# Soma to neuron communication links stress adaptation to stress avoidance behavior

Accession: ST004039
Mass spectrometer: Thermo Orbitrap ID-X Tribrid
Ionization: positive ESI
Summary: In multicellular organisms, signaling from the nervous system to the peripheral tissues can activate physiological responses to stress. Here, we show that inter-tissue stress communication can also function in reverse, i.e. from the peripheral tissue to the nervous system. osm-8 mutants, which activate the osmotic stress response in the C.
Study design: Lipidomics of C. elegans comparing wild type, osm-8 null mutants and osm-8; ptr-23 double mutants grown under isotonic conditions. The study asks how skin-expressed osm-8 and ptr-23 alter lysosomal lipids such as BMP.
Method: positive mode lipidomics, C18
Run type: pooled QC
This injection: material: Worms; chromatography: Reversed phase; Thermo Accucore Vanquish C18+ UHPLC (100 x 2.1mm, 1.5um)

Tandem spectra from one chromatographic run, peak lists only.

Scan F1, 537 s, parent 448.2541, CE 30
| M/Z | rel. int. |
| ----- | ----- |
| 86.030 | 33 |
| 88.112 | 100 |
| 97.064 | 31 |
| 182.234 | 30 |
| 372.430 | 33 |

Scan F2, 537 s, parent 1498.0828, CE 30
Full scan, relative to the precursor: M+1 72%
| M/Z | rel. int. |
| ----- | ----- |
| 184.073 | 100 |
| 185.077 | 2 |
| 730.538 | 4 |
| 768.557 | 4 |

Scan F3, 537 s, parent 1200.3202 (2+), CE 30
| M/Z | rel. int. |
| ----- | ----- |
| 184.073 | 100 |
| 223.305 | 53 |
| 285.881 | 48 |
| 294.835 | 44 |

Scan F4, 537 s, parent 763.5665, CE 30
| M/Z | rel. int. |
| ----- | ----- |
| 95.086 | 20 |
| 107.085 | 24 |
| 146.982 | 28 |
| 184.073 | 53 |
| 209.107 | 21 |
| 337.275 | 34 |
| 338.278 | 33 |
| 559.275 | 19 |
| 581.452 | 34 |
| 622.494 | 100 |

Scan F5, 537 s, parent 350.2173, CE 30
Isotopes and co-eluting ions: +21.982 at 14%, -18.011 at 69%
| M/Z | rel. int. |
| ----- | ----- |
| 59.355 | 86 |
| 68.179 | 90 |
| 96.658 | 83 |
| 99.095 | 89 |
| 103.524 | 100 |
| 153.755 | 96 |
| 317.771 | 98 |

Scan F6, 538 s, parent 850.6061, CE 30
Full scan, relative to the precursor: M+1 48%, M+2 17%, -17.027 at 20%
| M/Z | rel. int. |
| ----- | ----- |
| 125.000 | 2 |
| 184.073 | 100 |
| 792.560 | 6 |

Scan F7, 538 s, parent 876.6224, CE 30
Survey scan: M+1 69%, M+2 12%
| M/Z | rel. int. |
| ----- | ----- |
| 101.197 | 6 |
| 105.519 | 7 |
| 154.283 | 7 |
| 184.073 | 100 |
| 214.672 | 7 |
| 507.727 | 7 |

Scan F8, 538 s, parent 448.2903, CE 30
| M/Z | rel. int. |
| ----- | ----- |
| 88.112 | 100 |
| 108.023 | 29 |
| 392.061 | 27 |
| 427.448 | 29 |

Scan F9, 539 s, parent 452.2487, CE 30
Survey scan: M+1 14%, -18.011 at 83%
| M/Z | rel. int. |
| ----- | ----- |
| 89.059 | 86 |
| 133.086 | 100 |
| 239.149 | 81 |
| 443.942 | 68 |

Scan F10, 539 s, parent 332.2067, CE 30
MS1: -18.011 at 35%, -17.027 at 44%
| M/Z | rel. int. |
| ----- | ----- |
| 88.112 | 100 |
| 123.151 | 92 |

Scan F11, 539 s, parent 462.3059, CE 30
| M/Z | rel. int. |
| ----- | ----- |
| 88.112 | 100 |
| 96.892 | 73 |
| 102.127 | 88 |
| 153.091 | 51 |
| 153.113 | 60 |
| 396.950 | 66 |

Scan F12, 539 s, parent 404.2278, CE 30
| M/Z | rel. int. |
| ----- | ----- |
| 88.112 | 100 |
| 115.076 | 40 |
| 118.844 | 48 |
| 295.043 | 42 |

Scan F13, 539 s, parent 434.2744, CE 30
| M/Z | rel. int. |
| ----- | ----- |
| 58.576 | 58 |
| 88.112 | 100 |
| 96.415 | 66 |
| 97.190 | 63 |
| 142.403 | 63 |
| 304.281 | 63 |

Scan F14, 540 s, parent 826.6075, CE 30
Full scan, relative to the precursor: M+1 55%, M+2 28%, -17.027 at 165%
| M/Z | rel. int. |
| ----- | ----- |
| 117.233 | 4 |
| 146.981 | 3 |
| 184.073 | 100 |

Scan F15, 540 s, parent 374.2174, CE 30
| M/Z | rel. int. |
| ----- | ----- |
| 88.509 | 69 |
| 98.611 | 73 |
| 120.839 | 71 |
| 123.253 | 100 |
| 287.680 | 75 |
| 312.955 | 72 |

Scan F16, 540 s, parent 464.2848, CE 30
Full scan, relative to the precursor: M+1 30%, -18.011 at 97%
| M/Z | rel. int. |
| ----- | ----- |
| 74.096 | 92 |
| 88.112 | 100 |
| 271.161 | 78 |
| 316.162 | 89 |
| 459.737 | 96 |

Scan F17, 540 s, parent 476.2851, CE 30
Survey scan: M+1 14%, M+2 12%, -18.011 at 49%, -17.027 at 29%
| M/Z | rel. int. |
| ----- | ----- |
| 59.061 | 71 |
| 88.112 | 100 |
| 121.866 | 58 |
| 173.980 | 83 |
| 318.214 | 69 |
| 414.033 | 57 |

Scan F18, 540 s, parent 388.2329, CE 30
| M/Z | rel. int. |
| ----- | ----- |
| 51.419 | 24 |
| 88.112 | 100 |
| 96.793 | 26 |
| 223.829 | 23 |

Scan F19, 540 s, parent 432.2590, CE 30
| M/Z | rel. int. |
| ----- | ----- |
| 86.077 | 35 |
| 88.112 | 100 |
| 97.065 | 41 |
| 214.973 | 33 |
| 292.125 | 34 |

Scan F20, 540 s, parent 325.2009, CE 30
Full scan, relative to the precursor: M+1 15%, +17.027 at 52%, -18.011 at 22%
| M/Z | rel. int. |
| ----- | ----- |
| 53.998 | 94 |
| 54.632 | 91 |
| 80.707 | 86 |
| 171.902 | 100 |

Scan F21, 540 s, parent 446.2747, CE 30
| M/Z | rel. int. |
| ----- | ----- |
| 68.637 | 45 |
| 81.418 | 45 |
| 88.112 | 100 |
| 121.646 | 45 |
| 360.296 | 50 |
| 384.469 | 43 |

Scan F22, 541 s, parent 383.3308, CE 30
| M/Z | rel. int. |
| ----- | ----- |
| 85.013 | 23 |
| 87.864 | 25 |
| 150.889 | 22 |
| 247.243 | 27 |
| 383.330 | 100 |

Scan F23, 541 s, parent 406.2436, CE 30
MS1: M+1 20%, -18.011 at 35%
| M/Z | rel. int. |
| ----- | ----- |
| 88.112 | 100 |
| 101.060 | 90 |
| 148.935 | 79 |
| 317.321 | 75 |
| 361.239 | 82 |

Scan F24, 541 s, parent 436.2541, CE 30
| M/Z | rel. int. |
| ----- | ----- |
| 71.085 | 18 |
| 113.058 | 19 |
| 149.023 | 100 |
| 250.787 | 19 |
| 320.037 | 18 |
| 427.477 | 19 |

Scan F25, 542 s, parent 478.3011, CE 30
| M/Z | rel. int. |
| ----- | ----- |
| 59.060 | 20 |
| 88.112 | 100 |
| 111.894 | 17 |
| 254.015 | 16 |

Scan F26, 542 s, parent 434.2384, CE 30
| M/Z | rel. int. |
| ----- | ----- |
| 51.934 | 57 |
| 64.761 | 64 |
| 66.229 | 68 |
| 67.668 | 57 |
| 72.526 | 58 |
| 72.551 | 61 |
| 88.112 | 100 |
| 223.669 | 62 |

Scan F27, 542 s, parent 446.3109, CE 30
| M/Z | rel. int. |
| ----- | ----- |
| 51.508 | 36 |
| 73.883 | 36 |
| 88.112 | 100 |
| 88.558 | 36 |
| 105.570 | 37 |
| 186.403 | 36 |

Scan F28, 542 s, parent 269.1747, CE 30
| M/Z | rel. int. |
| ----- | ----- |
| 85.924 | 84 |
| 118.757 | 76 |
| 164.249 | 74 |
| 217.635 | 96 |
| 233.155 | 100 |
| 234.805 | 89 |

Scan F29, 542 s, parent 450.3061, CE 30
| M/Z | rel. int. |
| ----- | ----- |
| 52.071 | 54 |
| 88.112 | 100 |
| 109.074 | 57 |
| 355.334 | 67 |

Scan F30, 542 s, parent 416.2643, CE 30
| M/Z | rel. int. |
| ----- | ----- |
| 63.694 | 38 |
| 88.112 | 100 |
| 89.180 | 38 |
| 145.142 | 34 |
| 167.673 | 38 |
| 378.741 | 39 |

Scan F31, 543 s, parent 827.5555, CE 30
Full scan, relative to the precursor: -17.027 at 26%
| M/Z | rel. int. |
| ----- | ----- |
| 102.055 | 6 |
| 146.982 | 43 |
| 184.073 | 100 |
| 185.077 | 7 |
| 283.929 | 4 |
| 327.290 | 9 |
| 611.503 | 17 |
| 623.499 | 11 |
| 645.485 | 55 |
| 769.484 | 13 |

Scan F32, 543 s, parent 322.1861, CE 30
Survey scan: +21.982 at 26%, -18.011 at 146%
| M/Z | rel. int. |
| ----- | ----- |
| 58.111 | 100 |
| 62.995 | 84 |
| 67.630 | 95 |
| 215.098 | 87 |
| 225.948 | 87 |

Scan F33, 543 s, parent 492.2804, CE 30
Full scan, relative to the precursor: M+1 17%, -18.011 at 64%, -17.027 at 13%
| M/Z | rel. int. |
| ----- | ----- |
| 58.345 | 89 |
| 75.282 | 82 |
| 88.112 | 100 |
| 259.614 | 91 |
| 307.458 | 78 |

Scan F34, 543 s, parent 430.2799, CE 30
| M/Z | rel. int. |
| ----- | ----- |
| 51.922 | 96 |
| 88.112 | 100 |
| 99.043 | 95 |
| 102.128 | 80 |
| 155.880 | 87 |

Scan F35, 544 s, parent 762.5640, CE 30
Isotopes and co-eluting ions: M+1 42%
| M/Z | rel. int. |
| ----- | ----- |
| 103.909 | 25 |
| 135.971 | 27 |
| 158.967 | 30 |
| 184.073 | 100 |
| 271.939 | 27 |
| 337.275 | 69 |
| 621.487 | 79 |

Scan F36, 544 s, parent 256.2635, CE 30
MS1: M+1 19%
| M/Z | rel. int. |
| ----- | ----- |
| 60.231 | 22 |
| 111.044 | 26 |
| 112.771 | 18 |
| 117.170 | 20 |
| 232.875 | 19 |
| 252.482 | 22 |
| 256.263 | 100 |

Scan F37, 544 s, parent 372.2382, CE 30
| M/Z | rel. int. |
| ----- | ----- |
| 88.112 | 100 |
| 102.862 | 38 |
| 191.233 | 34 |
| 272.166 | 30 |
| 327.685 | 38 |
| 345.670 | 44 |

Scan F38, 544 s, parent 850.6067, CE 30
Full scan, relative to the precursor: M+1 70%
| M/Z | rel. int. |
| ----- | ----- |
| 113.281 | 6 |
| 121.467 | 6 |
| 133.775 | 6 |
| 184.073 | 100 |
| 186.018 | 6 |
| 415.617 | 6 |
| 469.420 | 6 |

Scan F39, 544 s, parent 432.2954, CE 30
| M/Z | rel. int. |
| ----- | ----- |
| 88.112 | 100 |
| 90.289 | 28 |
| 114.232 | 27 |
| 124.780 | 29 |

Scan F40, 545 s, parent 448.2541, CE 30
| M/Z | rel. int. |
| ----- | ----- |
| 88.112 | 100 |
| 97.065 | 32 |
| 113.060 | 33 |
| 119.846 | 33 |
| 134.152 | 28 |
| 196.843 | 30 |

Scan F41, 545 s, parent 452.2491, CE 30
| M/Z | rel. int. |
| ----- | ----- |
| 93.440 | 100 |
| 110.069 | 90 |
| 236.893 | 90 |
| 325.335 | 92 |

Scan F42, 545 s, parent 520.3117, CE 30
| M/Z | rel. int. |
| ----- | ----- |
| 58.895 | 100 |
| 80.897 | 88 |
| 101.045 | 92 |
| 257.972 | 83 |
| 308.075 | 87 |

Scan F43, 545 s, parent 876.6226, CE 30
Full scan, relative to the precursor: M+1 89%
| M/Z | rel. int. |
| ----- | ----- |
| 155.905 | 8 |
| 184.073 | 100 |
| 356.008 | 8 |
| 449.123 | 9 |
| 488.126 | 9 |
| 724.978 | 9 |

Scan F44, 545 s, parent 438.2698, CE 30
| M/Z | rel. int. |
| ----- | ----- |
| 89.060 | 100 |
| 133.086 | 60 |
| 199.863 | 51 |
| 228.008 | 47 |

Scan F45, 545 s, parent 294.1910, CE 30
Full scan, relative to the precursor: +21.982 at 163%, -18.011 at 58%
| M/Z | rel. int. |
| ----- | ----- |
| 69.748 | 100 |
| 76.807 | 96 |
| 111.043 | 90 |
| 141.422 | 99 |
| 246.545 | 95 |

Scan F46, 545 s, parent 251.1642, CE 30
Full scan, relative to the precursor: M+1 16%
| M/Z | rel. int. |
| ----- | ----- |
| 52.804 | 96 |
| 61.205 | 91 |
| 73.919 | 100 |
| 77.870 | 83 |
| 97.834 | 76 |
| 104.662 | 81 |
| 131.452 | 78 |
| 187.796 | 86 |
| 191.603 | 80 |

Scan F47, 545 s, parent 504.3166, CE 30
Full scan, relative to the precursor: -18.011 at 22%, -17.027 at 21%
| M/Z | rel. int. |
| ----- | ----- |
| 54.658 | 48 |
| 68.788 | 49 |
| 88.112 | 100 |
| 122.730 | 44 |
| 153.465 | 43 |
| 221.861 | 60 |

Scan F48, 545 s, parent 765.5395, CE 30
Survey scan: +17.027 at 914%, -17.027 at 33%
| M/Z | rel. int. |
| ----- | ----- |
| 170.059 | 32 |
| 184.074 | 100 |
| 549.496 | 55 |
| 597.488 | 75 |

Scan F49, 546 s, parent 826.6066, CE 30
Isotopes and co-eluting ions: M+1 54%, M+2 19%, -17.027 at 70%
| M/Z | rel. int. |
| ----- | ----- |
| 184.073 | 100 |
| 353.306 | 3 |
| 637.510 | 2 |
| 768.557 | 4 |

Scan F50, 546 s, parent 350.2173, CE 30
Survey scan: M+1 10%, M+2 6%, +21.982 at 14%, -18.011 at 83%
| M/Z | rel. int. |
| ----- | ----- |
| 55.929 | 94 |
| 89.811 | 83 |
| 134.752 | 100 |
| 156.491 | 94 |
| 194.774 | 79 |

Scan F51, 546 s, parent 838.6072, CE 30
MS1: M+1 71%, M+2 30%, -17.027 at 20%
| M/Z | rel. int. |
| ----- | ----- |
| 184.073 | 100 |
| 341.964 | 3 |
| 368.255 | 3 |
| 566.411 | 3 |
| 780.545 | 4 |

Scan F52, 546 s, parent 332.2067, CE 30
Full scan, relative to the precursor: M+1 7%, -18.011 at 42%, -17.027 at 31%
| M/Z | rel. int. |
| ----- | ----- |
| 56.931 | 84 |
| 88.112 | 100 |
| 169.085 | 99 |
| 227.148 | 93 |

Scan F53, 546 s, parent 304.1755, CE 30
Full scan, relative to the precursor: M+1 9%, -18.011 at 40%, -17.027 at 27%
| M/Z | rel. int. |
| ----- | ----- |
| 57.893 | 84 |
| 99.044 | 81 |
| 209.000 | 86 |
| 280.001 | 100 |

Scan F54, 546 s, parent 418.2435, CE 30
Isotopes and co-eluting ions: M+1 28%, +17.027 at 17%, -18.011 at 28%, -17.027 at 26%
| M/Z | rel. int. |
| ----- | ----- |
| 88.112 | 100 |
| 123.080 | 67 |
| 144.926 | 59 |
| 149.132 | 62 |
| 235.777 | 59 |

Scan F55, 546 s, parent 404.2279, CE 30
| M/Z | rel. int. |
| ----- | ----- |
| 68.939 | 56 |
| 88.112 | 100 |
| 245.040 | 52 |
| 324.022 | 55 |

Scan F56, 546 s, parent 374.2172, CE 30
| M/Z | rel. int. |
| ----- | ----- |
| 88.112 | 100 |
| 95.955 | 51 |
| 147.044 | 49 |
| 234.815 | 51 |

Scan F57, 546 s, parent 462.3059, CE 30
| M/Z | rel. int. |
| ----- | ----- |
| 55.939 | 72 |
| 80.959 | 71 |
| 88.112 | 100 |
| 97.065 | 73 |
| 108.843 | 79 |
| 247.975 | 76 |
| 445.266 | 77 |

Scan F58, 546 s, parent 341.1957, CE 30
| M/Z | rel. int. |
| ----- | ----- |
| 87.334 | 89 |
| 232.593 | 100 |

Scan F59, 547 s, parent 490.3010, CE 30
| M/Z | rel. int. |
| ----- | ----- |
| 88.112 | 100 |
| 99.043 | 49 |
| 117.863 | 40 |
| 125.060 | 39 |
| 487.968 | 38 |

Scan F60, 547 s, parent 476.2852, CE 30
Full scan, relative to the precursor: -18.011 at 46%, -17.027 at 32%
| M/Z | rel. int. |
| ----- | ----- |
| 57.671 | 88 |
| 78.244 | 88 |
| 86.276 | 87 |
| 118.687 | 86 |
| 149.619 | 85 |
| 185.378 | 87 |
| 209.115 | 100 |
| 265.081 | 81 |
| 428.957 | 85 |

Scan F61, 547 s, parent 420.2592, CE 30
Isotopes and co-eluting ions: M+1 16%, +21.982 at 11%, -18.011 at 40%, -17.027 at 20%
| M/Z | rel. int. |
| ----- | ----- |
| 59.060 | 74 |
| 61.914 | 78 |
| 372.425 | 100 |
| 377.466 | 79 |

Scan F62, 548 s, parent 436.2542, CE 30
| M/Z | rel. int. |
| ----- | ----- |
| 57.175 | 25 |
| 101.781 | 25 |
| 149.023 | 100 |
| 254.678 | 23 |

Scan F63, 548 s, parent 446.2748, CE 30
| M/Z | rel. int. |
| ----- | ----- |
| 63.990 | 40 |
| 82.041 | 38 |
| 88.112 | 100 |
| 102.128 | 57 |
| 330.800 | 44 |

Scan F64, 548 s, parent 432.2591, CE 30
| M/Z | rel. int. |
| ----- | ----- |
| 61.070 | 46 |
| 88.112 | 100 |
| 111.057 | 40 |
| 426.883 | 39 |

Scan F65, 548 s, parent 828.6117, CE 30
| M/Z | rel. int. |
| ----- | ----- |
| 107.085 | 5 |
| 146.982 | 88 |
| 184.073 | 63 |
| 185.077 | 6 |
| 623.505 | 13 |
| 645.485 | 100 |
| 646.490 | 18 |
| 662.784 | 3 |
| 769.476 | 24 |
| 770.478 | 4 |

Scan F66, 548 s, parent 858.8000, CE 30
| M/Z | rel. int. |
| ----- | ----- |
| 123.117 | 48 |
| 184.073 | 100 |
| 185.077 | 17 |
| 202.108 | 45 |
| 216.124 | 16 |
| 284.187 | 27 |
| 284.685 | 19 |
| 285.181 | 39 |
| 324.215 | 15 |
| 485.287 | 19 |

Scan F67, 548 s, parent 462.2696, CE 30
| M/Z | rel. int. |
| ----- | ----- |
| 59.055 | 49 |
| 88.112 | 100 |
| 97.065 | 46 |
| 268.045 | 54 |

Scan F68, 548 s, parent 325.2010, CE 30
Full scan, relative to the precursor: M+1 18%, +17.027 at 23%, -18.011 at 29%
| M/Z | rel. int. |
| ----- | ----- |
| 50.862 | 99 |
| 281.652 | 100 |

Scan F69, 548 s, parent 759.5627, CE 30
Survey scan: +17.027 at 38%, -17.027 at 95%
| M/Z | rel. int. |
| ----- | ----- |
| 86.096 | 4 |
| 125.000 | 3 |
| 184.073 | 100 |
| 185.076 | 38 |
| 186.078 | 27 |
| 187.080 | 2 |
| 273.147 | 2 |
| 531.933 | 2 |
| 561.987 | 2 |

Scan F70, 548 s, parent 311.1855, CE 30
| M/Z | rel. int. |
| ----- | ----- |
| 59.001 | 75 |
| 68.965 | 72 |
| 103.114 | 75 |
| 116.159 | 82 |
| 149.133 | 82 |
| 150.164 | 80 |
| 239.772 | 77 |
| 263.936 | 100 |

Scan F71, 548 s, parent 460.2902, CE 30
| M/Z | rel. int. |
| ----- | ----- |
| 119.086 | 60 |
| 159.065 | 100 |
| 168.451 | 50 |
| 207.515 | 47 |
| 383.318 | 61 |

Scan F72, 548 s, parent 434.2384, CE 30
| M/Z | rel. int. |
| ----- | ----- |
| 54.926 | 59 |
| 56.917 | 51 |
| 88.112 | 100 |
| 111.044 | 51 |
| 146.013 | 55 |
| 328.141 | 54 |
| 403.138 | 53 |

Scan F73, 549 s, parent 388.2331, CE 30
| M/Z | rel. int. |
| ----- | ----- |
| 88.112 | 100 |
| 124.151 | 20 |
| 352.960 | 22 |
| 378.908 | 19 |

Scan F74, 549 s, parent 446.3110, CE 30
| M/Z | rel. int. |
| ----- | ----- |
| 59.060 | 43 |
| 82.957 | 45 |
| 88.112 | 100 |
| 116.012 | 45 |

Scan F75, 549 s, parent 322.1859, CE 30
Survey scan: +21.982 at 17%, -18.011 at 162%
| M/Z | rel. int. |
| ----- | ----- |
| 58.299 | 88 |
| 60.517 | 81 |
| 91.306 | 81 |
| 105.136 | 89 |
| 156.835 | 100 |

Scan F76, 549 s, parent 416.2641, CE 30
| M/Z | rel. int. |
| ----- | ----- |
| 88.112 | 100 |
| 119.086 | 55 |
| 136.085 | 43 |
| 143.893 | 45 |
| 333.332 | 45 |

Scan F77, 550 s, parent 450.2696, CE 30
| M/Z | rel. int. |
| ----- | ----- |
| 88.112 | 100 |
| 99.043 | 50 |
| 148.846 | 53 |
| 408.972 | 53 |

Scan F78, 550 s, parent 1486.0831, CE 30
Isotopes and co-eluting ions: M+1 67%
| M/Z | rel. int. |
| ----- | ----- |
| 184.073 | 100 |
| 718.537 | 3 |
| 756.548 | 3 |
| 768.556 | 2 |

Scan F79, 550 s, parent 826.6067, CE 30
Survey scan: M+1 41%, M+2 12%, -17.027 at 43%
| M/Z | rel. int. |
| ----- | ----- |
| 95.086 | 4 |
| 146.982 | 25 |
| 170.189 | 4 |
| 184.073 | 100 |
| 185.077 | 6 |
| 623.497 | 6 |
| 645.483 | 44 |
| 699.078 | 5 |
| 765.128 | 4 |
| 769.489 | 7 |

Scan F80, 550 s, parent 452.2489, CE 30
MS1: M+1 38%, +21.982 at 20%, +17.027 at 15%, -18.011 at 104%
| M/Z | rel. int. |
| ----- | ----- |
| 62.755 | 77 |
| 98.306 | 100 |
| 114.180 | 77 |
| 127.446 | 76 |
| 252.284 | 97 |
| 290.721 | 77 |
| 321.204 | 97 |

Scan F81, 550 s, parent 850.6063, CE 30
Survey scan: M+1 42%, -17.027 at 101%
| M/Z | rel. int. |
| ----- | ----- |
| 184.073 | 100 |
| 238.862 | 13 |
| 301.888 | 13 |
| 623.506 | 48 |

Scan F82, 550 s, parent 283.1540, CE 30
| M/Z | rel. int. |
| ----- | ----- |
| 80.594 | 84 |
| 108.717 | 81 |
| 138.073 | 78 |
| 173.030 | 85 |
| 264.305 | 100 |

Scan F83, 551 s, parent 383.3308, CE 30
| M/Z | rel. int. |
| ----- | ----- |
| 63.084 | 17 |
| 88.113 | 18 |
| 235.047 | 17 |
| 257.780 | 17 |
| 261.761 | 19 |
| 297.794 | 17 |
| 383.333 | 100 |

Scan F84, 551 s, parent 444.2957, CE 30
| M/Z | rel. int. |
| ----- | ----- |
| 82.528 | 88 |
| 86.057 | 89 |
| 88.112 | 100 |
| 160.534 | 85 |
| 162.551 | 80 |
| 209.731 | 97 |
| 223.806 | 82 |

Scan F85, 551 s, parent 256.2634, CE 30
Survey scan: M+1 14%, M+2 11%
| M/Z | rel. int. |
| ----- | ----- |
| 56.167 | 19 |
| 62.101 | 19 |
| 68.045 | 23 |
| 71.768 | 19 |
| 111.044 | 25 |
| 190.596 | 23 |
| 234.378 | 24 |
| 256.264 | 100 |

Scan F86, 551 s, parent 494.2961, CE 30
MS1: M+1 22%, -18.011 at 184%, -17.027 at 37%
| M/Z | rel. int. |
| ----- | ----- |
| 58.003 | 90 |
| 65.995 | 100 |
| 126.003 | 85 |
| 344.388 | 94 |
| 377.841 | 89 |
| 426.344 | 92 |

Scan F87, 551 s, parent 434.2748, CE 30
| M/Z | rel. int. |
| ----- | ----- |
| 50.192 | 100 |
| 52.964 | 95 |
| 60.272 | 89 |
| 103.422 | 94 |
| 107.189 | 84 |
| 151.111 | 83 |
| 153.179 | 89 |
| 226.623 | 90 |

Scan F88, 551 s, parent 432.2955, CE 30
| M/Z | rel. int. |
| ----- | ----- |
| 50.071 | 33 |
| 88.112 | 100 |
| 103.132 | 31 |
| 105.101 | 33 |
| 118.887 | 36 |
| 185.933 | 34 |
| 194.144 | 38 |

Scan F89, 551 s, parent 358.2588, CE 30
| M/Z | rel. int. |
| ----- | ----- |
| 77.955 | 49 |
| 88.112 | 100 |
| 92.950 | 46 |
| 97.065 | 46 |

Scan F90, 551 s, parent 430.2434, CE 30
| M/Z | rel. int. |
| ----- | ----- |
| 88.112 | 100 |
| 120.945 | 65 |
| 216.090 | 61 |
| 222.060 | 58 |
| 285.979 | 58 |
| 376.205 | 57 |

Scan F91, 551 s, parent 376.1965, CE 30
| M/Z | rel. int. |
| ----- | ----- |
| 88.112 | 100 |
| 199.541 | 35 |
| 250.539 | 38 |

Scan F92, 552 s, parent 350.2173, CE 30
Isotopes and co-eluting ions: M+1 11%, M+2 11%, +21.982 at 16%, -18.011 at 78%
| M/Z | rel. int. |
| ----- | ----- |
| 64.201 | 94 |
| 86.503 | 87 |
| 120.984 | 100 |
| 161.142 | 87 |
| 241.223 | 82 |

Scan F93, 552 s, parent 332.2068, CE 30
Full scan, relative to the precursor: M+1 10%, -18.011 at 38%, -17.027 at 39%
| M/Z | rel. int. |
| ----- | ----- |
| 108.076 | 59 |
| 127.448 | 63 |
| 168.174 | 70 |
| 209.043 | 100 |

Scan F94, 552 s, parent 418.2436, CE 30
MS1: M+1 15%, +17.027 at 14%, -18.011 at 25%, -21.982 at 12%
| M/Z | rel. int. |
| ----- | ----- |
| 54.051 | 88 |
| 81.258 | 80 |
| 81.768 | 80 |
| 113.163 | 88 |
| 149.790 | 92 |
| 176.623 | 82 |
| 274.307 | 85 |
| 274.484 | 85 |
| 308.502 | 100 |

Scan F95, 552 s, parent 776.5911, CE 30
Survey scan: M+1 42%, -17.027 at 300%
| M/Z | rel. int. |
| ----- | ----- |
| 82.655 | 7 |
| 98.746 | 5 |
| 159.729 | 5 |
| 184.073 | 100 |
| 618.500 | 7 |

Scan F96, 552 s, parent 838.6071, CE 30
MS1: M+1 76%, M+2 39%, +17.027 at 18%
| M/Z | rel. int. |
| ----- | ----- |
| 103.907 | 6 |
| 184.073 | 100 |
| 611.490 | 7 |
| 780.550 | 12 |

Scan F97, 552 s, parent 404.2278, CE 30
| M/Z | rel. int. |
| ----- | ----- |
| 57.003 | 48 |
| 88.112 | 100 |
| 112.894 | 50 |
| 207.199 | 49 |

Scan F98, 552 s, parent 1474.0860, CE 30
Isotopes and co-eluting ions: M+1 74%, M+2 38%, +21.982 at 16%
| M/Z | rel. int. |
| ----- | ----- |
| 184.042 | 2 |
| 184.073 | 100 |
| 185.077 | 6 |
| 718.543 | 4 |
| 757.562 | 2 |

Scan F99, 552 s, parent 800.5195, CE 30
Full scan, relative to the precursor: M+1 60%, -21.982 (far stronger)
| M/Z | rel. int. |
| ----- | ----- |
| 160.058 | 24 |
| 181.214 | 21 |
| 184.074 | 100 |
| 800.521 | 56 |

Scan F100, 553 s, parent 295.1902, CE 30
| M/Z | rel. int. |
| ----- | ----- |
| 139.105 | 100 |
| 161.747 | 95 |
| 285.375 | 89 |

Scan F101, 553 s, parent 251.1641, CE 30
| M/Z | rel. int. |
| ----- | ----- |
| 63.904 | 100 |
| 84.976 | 91 |
| 163.966 | 90 |
| 246.298 | 97 |

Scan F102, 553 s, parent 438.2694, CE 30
| M/Z | rel. int. |
| ----- | ----- |
| 63.479 | 40 |
| 88.931 | 40 |
| 89.060 | 53 |
| 97.490 | 41 |
| 98.482 | 40 |
| 133.086 | 100 |
| 159.522 | 40 |

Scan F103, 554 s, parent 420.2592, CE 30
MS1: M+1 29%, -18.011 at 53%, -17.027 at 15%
| M/Z | rel. int. |
| ----- | ----- |
| 240.967 | 96 |
| 274.876 | 92 |
| 283.589 | 100 |

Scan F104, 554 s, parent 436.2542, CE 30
| M/Z | rel. int. |
| ----- | ----- |
| 88.422 | 21 |
| 93.756 | 21 |
| 139.192 | 24 |
| 149.023 | 100 |
| 158.859 | 28 |
| 167.034 | 34 |
| 332.529 | 21 |

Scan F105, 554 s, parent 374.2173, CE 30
| M/Z | rel. int. |
| ----- | ----- |
| 88.112 | 100 |
| 90.686 | 63 |
| 205.648 | 69 |
| 342.508 | 68 |

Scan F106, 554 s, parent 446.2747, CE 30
| M/Z | rel. int. |
| ----- | ----- |
| 69.885 | 56 |
| 88.112 | 100 |
| 317.733 | 48 |
| 403.839 | 43 |

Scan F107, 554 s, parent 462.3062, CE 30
| M/Z | rel. int. |
| ----- | ----- |
| 50.119 | 79 |
| 50.186 | 94 |
| 91.265 | 81 |
| 108.617 | 80 |
| 135.540 | 84 |
| 168.232 | 100 |
| 208.372 | 88 |
| 247.729 | 83 |
| 361.383 | 80 |

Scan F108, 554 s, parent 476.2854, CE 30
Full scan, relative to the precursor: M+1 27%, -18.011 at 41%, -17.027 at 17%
| M/Z | rel. int. |
| ----- | ----- |
| 77.014 | 76 |
| 119.874 | 78 |
| 260.426 | 82 |
| 391.350 | 100 |

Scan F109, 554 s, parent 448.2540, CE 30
| M/Z | rel. int. |
| ----- | ----- |
| 55.909 | 34 |
| 88.112 | 100 |
| 97.065 | 38 |
| 135.058 | 27 |
| 378.448 | 31 |

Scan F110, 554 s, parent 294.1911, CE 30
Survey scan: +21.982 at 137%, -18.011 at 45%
| M/Z | rel. int. |
| ----- | ----- |
| 52.154 | 100 |
| 104.373 | 85 |
| 145.367 | 81 |
| 152.524 | 77 |

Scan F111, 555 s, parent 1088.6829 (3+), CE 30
| M/Z | rel. int. |
| ----- | ----- |
| 285.181 | 35 |
| 298.202 | 26 |
| 726.626 | 17 |
| 759.615 | 19 |
| 781.834 | 18 |
| 970.157 | 21 |
| 1017.317 | 31 |
| 1088.689 | 100 |
| 2108.165 | 20 |
| 2590.285 | 22 |

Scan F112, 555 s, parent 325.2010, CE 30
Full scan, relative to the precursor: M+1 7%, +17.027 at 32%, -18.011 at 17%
| M/Z | rel. int. |
| ----- | ----- |
| 123.080 | 90 |
| 130.983 | 97 |
| 179.862 | 90 |
| 217.054 | 100 |
| 307.718 | 89 |

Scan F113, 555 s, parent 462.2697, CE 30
| M/Z | rel. int. |
| ----- | ----- |
| 59.060 | 77 |
| 61.894 | 72 |
| 80.101 | 73 |
| 88.112 | 100 |
| 110.022 | 62 |
| 148.128 | 72 |
| 157.956 | 70 |
| 257.244 | 68 |

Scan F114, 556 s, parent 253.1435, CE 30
| M/Z | rel. int. |
| ----- | ----- |
| 52.312 | 71 |
| 52.533 | 85 |
| 59.316 | 99 |
| 74.541 | 85 |
| 113.059 | 100 |
| 153.349 | 84 |

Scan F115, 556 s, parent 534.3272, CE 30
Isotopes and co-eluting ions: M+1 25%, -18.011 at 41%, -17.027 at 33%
| M/Z | rel. int. |
| ----- | ----- |
| 82.946 | 100 |
| 126.396 | 84 |
| 194.536 | 89 |
| 337.552 | 86 |
| 356.890 | 91 |

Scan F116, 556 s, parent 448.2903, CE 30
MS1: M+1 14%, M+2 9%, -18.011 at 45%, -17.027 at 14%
| M/Z | rel. int. |
| ----- | ----- |
| 88.112 | 100 |
| 115.075 | 38 |
| 178.257 | 29 |
| 190.022 | 36 |

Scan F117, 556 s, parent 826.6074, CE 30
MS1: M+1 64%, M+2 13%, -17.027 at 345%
| M/Z | rel. int. |
| ----- | ----- |
| 136.789 | 4 |
| 184.073 | 100 |
| 235.260 | 4 |
| 386.683 | 4 |
| 463.611 | 4 |

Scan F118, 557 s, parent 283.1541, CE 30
| M/Z | rel. int. |
| ----- | ----- |
| 72.510 | 100 |
| 87.207 | 84 |
| 91.640 | 89 |
